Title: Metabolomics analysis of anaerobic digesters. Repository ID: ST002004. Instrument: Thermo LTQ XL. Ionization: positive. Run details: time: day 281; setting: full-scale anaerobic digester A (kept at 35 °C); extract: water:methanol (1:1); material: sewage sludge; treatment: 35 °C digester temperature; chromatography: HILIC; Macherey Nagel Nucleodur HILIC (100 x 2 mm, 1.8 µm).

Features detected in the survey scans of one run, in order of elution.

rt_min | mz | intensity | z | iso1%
15.74 | 243.287 | 1.2e4 | - | -
15.74 | 192.052 | 8.0e3 | - | -
15.77 | 496.956 | 8.3e3 | - | -
15.78 | 546.399 | 1.2e4 | - | -
15.80 | 158.012 | 2.3e5 | - | -
15.80 | 507.328 | 1.6e4 | - | -
15.80 | 163.132 | 1.3e4 | - | -
15.80 | 326.069 | 1.1e4 | - | -
15.80 | 193.143 | 1.0e4 | - | -
15.81 | 287.116 | 7.2e4 | - | -
15.81 | 172.907 | 1.2e4 | - | -
15.81 | 358.368 | 1.1e4 | - | -
15.81 | 436.944 | 8.1e3 | - | -
15.82 | 218.996 | 2.8e4 | - | -
15.82 | 104.992 | 1.8e4 | - | -
15.82 | 200.013 | 1.4e4 | - | -
15.82 | 499.373 | 7.2e3 | - | -
15.84 | 98.975 | 2.7e4 | - | -
15.84 | 131.162 | 1.1e4 | - | -
15.84 | 232.929 | 1.0e4 | - | -
15.84 | 218.974 | 9.7e3 | - | -
15.85 | 164.118 | 1.7e4 | - | -
15.85 | 325.072 | 1.6e4 | - | -
15.85 | 139.991 | 1.2e4 | - | -
15.87 | 98.975 | 3.0e4 | - | -
15.87 | 262.981 | 9.8e3 | - | -
15.88 | 268.097 | 2.9e4 | - | -
15.88 | 77.071 | 2.2e4 | - | -
15.88 | 117.113 | 2.1e4 | - | -
15.88 | 158.984 | 2.0e4 | - | -
15.88 | 114.091 | 1.8e4 | - | -
15.88 | 153.090 | 1.3e4 | - | -
15.88 | 306.263 | 8.8e3 | - | -
15.88 | 72.879 | 8.8e3 | - | -
15.90 | 104.107 | 2.0e4 | - | -
15.90 | 320.978 | 1.1e4 | - | -
15.90 | 222.026 | 1.0e4 | - | -
15.90 | 259.059 | 8.9e3 | - | -
15.90 | 185.021 | 8.0e3 | - | -
15.91 | 164.106 | 4.1e4 | - | -
15.91 | 197.955 | 1.4e4 | - | -
15.91 | 228.493 | 9.2e3 | - | -
15.93 | 146.094 | 2.4e4 | - | -
15.93 | 213.934 | 1.7e4 | - | -
15.93 | 114.892 | 7.5e3 | - | -
15.93 | 212.086 | 7.1e3 | - | -
15.94 | 81.987 | 5.2e4 | - | -
15.94 | 282.013 | 1.0e4 | - | -
15.94 | 267.172 | 7.7e3 | - | -
15.96 | 572.941 | 9.4e3 | - | -
15.97 | 286.107 | 1.2e4 | - | -
15.97 | 81.520 | 9.9e3 | - | -
15.99 | 325.072 | 1.8e4 | - | -
15.99 | 274.274 | 1.0e4 | - | -
15.99 | 286.483 | 7.3e3 | - | -
16.00 | 158.996 | 3.6e5 | 1 | 3
16.00 | 411.321 | 1.3e4 | - | -
16.02 | 104.992 | 1.4e4 | - | -
16.02 | 301.984 | 1.0e4 | - | -
16.02 | 207.159 | 8.9e3 | - | -
16.05 | 77.071 | 2.5e4 | - | -
16.05 | 98.975 | 2.0e4 | - | -
16.05 | 139.990 | 1.0e4 | - | -
16.06 | 158.012 | 2.0e5 | - | -
16.06 | 165.050 | 1.2e4 | - | -
16.08 | 164.106 | 6.0e4 | - | -
16.08 | 200.027 | 3.8e4 | - | -
16.08 | 200.018 | 3.2e4 | - | -
16.08 | 105.042 | 1.7e4 | - | -
16.08 | 158.988 | 9.7e3 | - | -
16.08 | 261.047 | 9.7e3 | - | -
16.09 | 356.472 | 1.1e4 | - | -
16.11 | 201.020 | 8.6e3 | - | -
16.11 | 240.015 | 7.5e3 | - | -
16.12 | 101.071 | 6.5e4 | - | -
16.14 | 164.140 | 1.1e4 | - | -
16.14 | 180.994 | 8.9e3 | - | -
16.14 | 139.992 | 8.4e3 | - | -
16.15 | 256.952 | 1.5e4 | - | -
16.15 | 69.044 | 8.7e3 | - | -
16.17 | 98.975 | 3.1e4 | - | -
16.17 | 158.985 | 2.3e4 | - | -
16.17 | 200.028 | 2.2e4 | - | -
16.17 | 96.921 | 1.3e4 | - | -
16.18 | 80.993 | 1.7e4 | - | -
16.18 | 325.072 | 1.3e4 | - | -
16.18 | 200.012 | 1.2e4 | - | -
16.18 | 200.031 | 1.1e4 | - | -
16.18 | 90.525 | 1.1e4 | - | -
16.18 | 109.076 | 9.6e3 | - | -
16.18 | 225.002 | 8.3e3 | - | -
16.18 | 436.944 | 7.2e3 | - | -
16.20 | 100.112 | 9.8e3 | - | -
16.20 | 193.143 | 8.5e3 | - | -
16.20 | 83.060 | 8.3e3 | - | -
16.21 | 104.107 | 1.6e4 | - | -
16.21 | 139.987 | 1.1e4 | - | -
16.21 | 267.172 | 8.0e3 | - | -
16.23 | 277.104 | 9.7e3 | - | -
16.24 | 261.130 | 9.0e3 | - | -
16.24 | 321.131 | 8.2e3 | - | -
16.24 | 257.968 | 7.8e3 | - | -
16.24 | 200.105 | 7.1e3 | - | -
16.26 | 98.975 | 2.4e4 | - | -
16.26 | 330.896 | 8.6e3 | - | -
16.27 | 455.350 | 1.3e4 | - | -
16.27 | 274.274 | 9.2e3 | - | -
16.30 | 146.094 | 1.7e4 | - | -
16.30 | 204.141 | 1.2e4 | - | -
16.30 | 268.103 | 1.2e4 | - | -
16.30 | 185.021 | 7.4e3 | - | -
16.31 | 164.106 | 5.6e4 | - | -
16.31 | 181.978 | 9.0e3 | - | -
16.31 | 165.115 | 8.5e3 | - | -
16.31 | 131.162 | 8.3e3 | - | -
16.33 | 87.091 | 6.3e4 | - | -
16.34 | 206.991 | 2.7e4 | - | -
16.34 | 455.347 | 1.7e4 | - | -
16.34 | 325.072 | 1.2e4 | - | -
16.34 | 277.477 | 1.2e4 | - | -
16.34 | 59.062 | 8.8e3 | - | -
16.34 | 195.122 | 8.4e3 | - | -
16.36 | 114.091 | 1.1e4 | - | -
16.36 | 164.100 | 1.0e4 | - | -
16.36 | 239.105 | 9.4e3 | - | -
16.36 | 72.879 | 7.2e3 | - | -
16.37 | 567.328 | 2.1e4 | - | -
16.37 | 117.113 | 2.0e4 | - | -
16.37 | 118.086 | 1.7e4 | - | -
16.37 | 164.079 | 1.4e4 | - | -
16.37 | 155.154 | 1.1e4 | - | -
16.39 | 256.939 | 1.7e4 | - | -
16.39 | 139.991 | 1.2e4 | - | -
16.39 | 261.047 | 1.0e4 | - | -
16.39 | 168.122 | 1.0e4 | - | -
16.39 | 321.957 | 9.5e3 | - | -
16.39 | 499.372 | 7.3e3 | - | -
16.40 | 406.202 | 8.9e3 | - | -
16.40 | 289.113 | 8.0e3 | - | -
16.40 | 306.263 | 7.4e3 | - | -
16.42 | 325.072 | 2.3e4 | - | -
16.42 | 158.987 | 2.2e4 | - | -
16.42 | 80.993 | 1.1e4 | - | -
16.42 | 288.117 | 1.0e4 | - | -
16.43 | 459.350 | 9.6e3 | - | -
16.43 | 232.928 | 8.4e3 | - | -
16.45 | 159.999 | 7.2e3 | - | -
16.46 | 196.952 | 2.8e5 | - | -
16.46 | 204.141 | 1.0e4 | - | -
16.46 | 131.162 | 9.3e3 | - | -
16.46 | 98.000 | 7.7e3 | - | -
16.48 | 87.091 | 6.2e4 | - | -
16.48 | 200.018 | 2.8e4 | - | -
16.48 | 146.093 | 1.9e4 | - | -
16.48 | 255.990 | 1.5e4 | - | -
16.48 | 267.172 | 8.1e3 | - | -
16.49 | 98.975 | 2.1e4 | - | -
16.49 | 215.931 | 7.8e3 | - | -
16.52 | 197.955 | 9.7e3 | - | -
16.52 | 330.336 | 9.5e3 | - | -
16.52 | 301.983 | 8.0e3 | - | -
16.54 | 287.116 | 7.2e4 | - | -
16.54 | 268.098 | 2.1e4 | - | -
16.54 | 104.107 | 1.4e4 | - | -
16.54 | 274.274 | 1.0e4 | - | -
16.54 | 109.076 | 8.2e3 | - | -
16.55 | 242.284 | 5.7e4 | - | -
16.55 | 146.093 | 1.8e4 | - | -
16.55 | 201.020 | 8.9e3 | - | -
16.57 | 200.028 | 2.2e4 | - | -
16.57 | 411.321 | 1.5e4 | - | -
16.57 | 199.180 | 1.3e4 | - | -
16.57 | 200.042 | 1.2e4 | - | -
16.57 | 165.050 | 1.0e4 | - | -
16.57 | 321.130 | 8.5e3 | - | -
16.58 | 158.996 | 2.5e5 | - | -
16.58 | 286.107 | 1.1e4 | - | -
16.58 | 166.114 | 1.0e4 | - | -
16.58 | 59.073 | 9.8e3 | - | -
16.58 | 242.087 | 9.1e3 | - | -
16.58 | 223.010 | 8.0e3 | - | -
16.60 | 114.091 | 1.9e4 | - | -
16.60 | 212.086 | 7.8e3 | - | -
16.61 | 158.012 | 1.4e5 | - | -
16.61 | 74.096 | 1.3e5 | - | -
16.61 | 200.017 | 2.4e4 | - | -
16.61 | 98.975 | 2.1e4 | - | -
16.61 | 158.983 | 1.8e4 | - | -
16.61 | 463.304 | 1.6e4 | - | -
16.61 | 391.284 | 1.3e4 | - | -
16.61 | 177.007 | 9.8e3 | - | -
16.61 | 524.305 | 9.0e3 | - | -
16.63 | 158.985 | 1.8e4 | - | -
16.63 | 90.525 | 1.1e4 | - | -
16.64 | 325.072 | 1.6e4 | - | -
16.64 | 306.264 | 9.6e3 | - | -
16.66 | 164.117 | 3.0e4 | - | -
16.66 | 256.946 | 1.1e4 | - | -
16.66 | 611.355 | 8.0e3 | - | -
16.67 | 176.139 | 2.5e4 | - | -
16.67 | 164.103 | 2.3e4 | - | -
16.67 | 288.117 | 9.7e3 | - | -
16.67 | 165.115 | 9.5e3 | - | -
16.69 | 164.107 | 6.1e4 | - | -
16.69 | 150.094 | 1.4e4 | - | -
16.69 | 286.121 | 1.3e4 | - | -
16.69 | 114.892 | 9.6e3 | - | -
16.70 | 77.071 | 2.3e4 | - | -
16.70 | 200.018 | 2.3e4 | - | -
16.70 | 139.991 | 8.6e3 | - | -
16.70 | 228.494 | 8.6e3 | - | -
16.70 | 72.879 | 7.5e3 | - | -
16.71 | 158.012 | 1.6e5 | - | -
16.71 | 479.276 | 4.3e4 | - | -
16.71 | 208.990 | 1.7e4 | - | -
16.71 | 168.122 | 1.4e4 | - | -
16.71 | 151.096 | 1.3e4 | - | -
16.71 | 307.488 | 1.3e4 | - | -
16.71 | 302.305 | 1.1e4 | - | -
16.71 | 83.060 | 1.1e4 | - | -
16.71 | 365.157 | 9.3e3 | - | -
16.73 | 112.895 | 2.3e4 | - | -
16.73 | 166.114 | 9.0e3 | - | -
16.74 | 124.095 | 2.4e4 | - | -
16.76 | 87.091 | 4.4e4 | - | -
16.76 | 546.399 | 1.6e4 | - | -
16.77 | 193.143 | 9.4e3 | - | -
16.80 | 287.115 | 7.5e4 | 1 | 15
16.80 | 279.159 | 2.6e4 | - | -
16.80 | 98.975 | 1.9e4 | - | -
16.80 | 146.094 | 1.5e4 | - | -
16.80 | 391.224 | 9.1e3 | - | -
16.82 | 164.106 | 4.8e4 | - | -
16.82 | 180.994 | 1.6e4 | - | -
16.83 | 524.304 | 1.1e4 | - | -
16.83 | 277.104 | 9.9e3 | - | -
16.83 | 158.987 | 9.7e3 | - | -
16.83 | 200.032 | 8.9e3 | - | -
16.83 | 197.955 | 8.7e3 | - | -
16.83 | 256.953 | 7.9e3 | - | -
16.85 | 459.350 | 1.4e4 | - | -
16.85 | 183.975 | 1.2e4 | - | -
16.85 | 262.981 | 9.1e3 | - | -
16.86 | 200.042 | 1.1e4 | - | -
16.86 | 191.022 | 8.3e3 | - | -
16.88 | 165.109 | 1.7e5 | - | -
16.88 | 163.968 | 4.9e4 | - | -
16.88 | 159.999 | 1.1e4 | - | -
16.89 | 64.015 | 4.1e5 | - | -
16.89 | 218.033 | 2.6e5 | - | -
16.89 | 165.965 | 3.1e4 | - | -
16.89 | 98.975 | 2.1e4 | - | -
16.89 | 202.018 | 1.2e4 | - | -
16.89 | 286.106 | 1.0e4 | - | -
16.89 | 98.965 | 7.1e3 | - | -
16.91 | 326.066 | 1.4e4 | - | -
16.91 | 114.892 | 1.3e4 | - | -
16.92 | 243.287 | 1.3e4 | - | -
16.92 | 358.367 | 1.0e4 | - | -
16.92 | 164.119 | 9.0e3 | - | -
16.92 | 146.099 | 8.9e3 | - | -
16.92 | 207.159 | 8.3e3 | - | -
16.94 | 158.996 | 2.3e5 | - | -
16.94 | 204.994 | 4.1e4 | - | -
16.94 | 112.895 | 2.6e4 | - | -
16.94 | 302.305 | 1.1e4 | - | -
16.94 | 232.929 | 8.6e3 | - | -
16.97 | 158.984 | 2.1e4 | - | -
16.97 | 298.994 | 1.3e4 | - | -
16.97 | 143.994 | 1.0e4 | - | -
16.98 | 74.096 | 1.4e5 | - | -
16.98 | 105.042 | 1.3e4 | - | -
16.98 | 104.992 | 1.2e4 | - | -
16.98 | 177.007 | 1.0e4 | - | -
16.98 | 60.057 | 9.5e3 | - | -
17.00 | 166.114 | 1.5e4 | - | -
17.00 | 277.477 | 1.4e4 | - | -
17.00 | 104.107 | 1.4e4 | - | -
17.00 | 204.141 | 1.3e4 | - | -
17.00 | 131.162 | 1.1e4 | - | -
17.00 | 150.094 | 9.8e3 | - | -
17.00 | 80.993 | 9.2e3 | - | -
17.01 | 286.119 | 1.9e4 | - | -
17.01 | 256.950 | 1.5e4 | - | -
17.01 | 79.990 | 1.3e4 | - | -
17.01 | 153.090 | 1.2e4 | - | -
17.01 | 306.263 | 9.1e3 | - | -
17.03 | 330.336 | 9.0e3 | - | -
17.03 | 69.044 | 7.8e3 | - | -
17.04 | 261.047 | 8.0e3 | - | -
17.06 | 81.520 | 1.2e4 | - | -
17.06 | 317.989 | 1.1e4 | - | -
17.06 | 288.117 | 1.0e4 | - | -
17.06 | 225.002 | 9.8e3 | - | -
17.06 | 182.947 | 9.0e3 | - | -
17.06 | 199.180 | 8.7e3 | - | -
17.06 | 223.010 | 8.1e3 | - | -
17.09 | 391.224 | 9.9e3 | - | -
17.10 | 165.109 | 1.7e5 | - | -
17.10 | 268.097 | 1.7e4 | - | -
17.10 | 261.130 | 7.9e3 | - | -
17.12 | 241.528 | 1.4e4 | - | -
17.12 | 164.099 | 1.3e4 | - | -
17.12 | 59.062 | 1.0e4 | - | -
17.12 | 358.012 | 1.0e4 | - | -
17.12 | 197.955 | 1.0e4 | - | -
17.13 | 158.996 | 2.2e5 | - | -
17.13 | 98.975 | 2.1e4 | - | -
17.13 | 164.115 | 2.1e4 | - | -
17.13 | 150.094 | 1.1e4 | - | -
17.15 | 167.963 | 2.1e4 | - | -
17.15 | 153.089 | 1.2e4 | - | -
17.15 | 104.107 | 1.1e4 | - | -
17.15 | 191.022 | 8.6e3 | - | -
17.16 | 287.116 | 8.9e4 | - | -
17.16 | 200.018 | 2.4e4 | - | -
17.16 | 164.096 | 1.0e4 | - | -
17.16 | 180.994 | 9.9e3 | - | -
17.16 | 207.159 | 9.4e3 | - | -
17.18 | 164.107 | 5.3e4 | - | -
17.18 | 200.027 | 2.5e4 | - | -
17.19 | 274.273 | 1.1e4 | - | -
17.19 | 286.106 | 1.1e4 | - | -
17.19 | 66.149 | 1.0e4 | - | -
17.19 | 59.073 | 9.7e3 | - | -
17.21 | 268.103 | 1.3e4 | - | -
17.22 | 98.975 | 1.7e4 | - | -
17.22 | 194.593 | 8.8e3 | - | -
17.23 | 165.109 | 2.0e5 | - | -
17.23 | 146.093 | 1.6e4 | - | -
17.23 | 267.172 | 1.0e4 | - | -
17.25 | 219.017 | 2.9e5 | - | -
17.25 | 167.110 | 1.0e4 | - | -
17.27 | 83.060 | 1.2e4 | - | -
17.27 | 117.113 | 1.1e4 | - | -
17.27 | 90.525 | 9.4e3 | - | -
17.28 | 358.013 | 9.0e3 | - | -
17.28 | 307.488 | 8.2e3 | - | -
17.30 | 158.986 | 1.1e4 | - | -
17.30 | 277.104 | 1.0e4 | - | -
17.30 | 256.947 | 8.6e3 | - | -
17.32 | 158.985 | 3.0e4 | - | -
17.32 | 277.477 | 1.1e4 | - | -
17.32 | 324.060 | 7.8e3 | - | -
17.34 | 223.005 | 1.7e4 | - | -
17.34 | 141.005 | 1.7e4 | - | -
17.37 | 164.106 | 5.3e4 | - | -
17.38 | 200.031 | 9.6e3 | - | -
17.38 | 65.019 | 7.2e3 | - | -
17.40 | 286.108 | 1.2e4 | - | -
17.40 | 164.120 | 9.5e3 | - | -
17.40 | 411.321 | 8.8e3 | - | -
17.40 | 183.975 | 7.8e3 | - | -
17.40 | 158.002 | 7.4e3 | - | -
17.41 | 286.119 | 2.1e4 | - | -
17.41 | 98.975 | 2.1e4 | - | -
17.41 | 325.073 | 1.7e4 | - | -
17.41 | 241.528 | 1.3e4 | - | -
17.41 | 480.279 | 1.3e4 | - | -
17.41 | 193.142 | 8.5e3 | - | -
17.41 | 109.076 | 8.3e3 | - | -
17.41 | 391.224 | 7.8e3 | - | -
17.43 | 194.590 | 8.8e3 | - | -
17.43 | 131.162 | 8.4e3 | - | -
17.44 | 165.109 | 2.0e5 | 1 | 6
17.44 | 199.180 | 1.2e4 | - | -
17.44 | 358.367 | 9.4e3 | - | -
17.44 | 317.989 | 7.9e3 | - | -
17.46 | 166.106 | 1.1e5 | - | -
17.46 | 77.071 | 2.6e4 | - | -
17.46 | 255.989 | 1.1e4 | - | -
17.47 | 391.284 | 1.5e4 | - | -
17.47 | 146.099 | 8.5e3 | - | -
17.49 | 104.106 | 1.3e4 | - | -
17.49 | 105.042 | 1.2e4 | - | -
17.49 | 240.015 | 7.2e3 | - | -
17.50 | 146.093 | 2.9e4 | - | -
17.50 | 105.042 | 1.4e4 | - | -
17.50 | 459.350 | 8.9e3 | - | -
17.52 | 98.975 | 1.4e4 | - | -
17.53 | 325.072 | 2.1e4 | - | -
17.53 | 207.158 | 1.1e4 | - | -
17.55 | 268.102 | 7.3e3 | - | -
17.56 | 256.950 | 8.4e3 | - | -
17.58 | 326.068 | 1.4e4 | - | -
17.58 | 197.955 | 9.1e3 | - | -
17.58 | 109.076 | 9.0e3 | - | -
17.59 | 164.104 | 1.8e4 | - | -
17.59 | 183.975 | 7.9e3 | - | -
17.61 | 200.019 | 2.2e4 | - | -
17.61 | 181.978 | 1.1e4 | - | -
17.62 | 140.001 | 3.8e5 | - | -
17.62 | 64.015 | 3.6e5 | - | -
17.62 | 202.018 | 1.2e4 | - | -
17.62 | 358.012 | 7.6e3 | - | -
17.64 | 219.017 | 2.4e5 | - | -
17.64 | 158.987 | 1.6e4 | - | -
17.64 | 177.006 | 1.1e4 | - | -
17.64 | 241.528 | 9.8e3 | - | -
17.64 | 524.305 | 8.9e3 | - | -
